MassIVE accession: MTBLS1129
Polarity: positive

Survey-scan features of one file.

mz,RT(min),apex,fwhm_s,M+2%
831.700,10.61,6.8e3,1,-
788.040,10.61,6.7e3,1,-
464.348,10.61,6.6e3,2,-
294.834,10.61,6.5e3,1,-
497.197,10.61,6.0e3,1,-
522.389,10.61,5.4e3,3,-
803.516,10.61,5.4e3,3,-
422.735,10.61,5.3e3,3,-
544.335,10.61,5.3e3,2,-
599.499,10.61,5.2e3,3,-
611.538,10.61,5.1e3,2,-
423.767,10.61,5.1e3,2,-
492.344,10.61,5.0e3,1,-
537.708,10.61,4.9e3,1,-
369.742,10.61,4.6e3,3,-
394.747,10.61,1.9e4,2,-
380.268,10.61,1.8e4,2,-
689.558,10.61,1.7e4,2,-
603.532,10.61,1.6e4,3,-
421.224,10.61,1.4e4,2,-
627.532,10.61,1.3e4,3,-
143.980,10.61,1.2e4,3,-
331.844,10.61,1.1e4,2,-
288.920,10.61,1.1e4,4,-
575.504,10.61,1.0e4,3,-
408.773,10.61,1.0e4,2,-
605.550,10.61,9.4e3,3,-
370.246,10.61,8.2e3,3,-
820.606,10.61,7.4e3,2,-
409.287,10.61,4.3e3,2,-
629.549,10.61,4.1e3,3,-
379.253,10.62,2.1e4,2,-
100.957,10.62,1.7e4,3,-
472.732,10.62,1.5e4,2,-
347.817,10.62,1.4e4,8,-
420.767,10.62,1.1e4,2,-
299.889,10.62,1.0e4,4,-
335.163,10.62,1.0e4,3,-
406.748,10.62,9.2e3,2,-
485.741,10.62,7.1e3,2,-
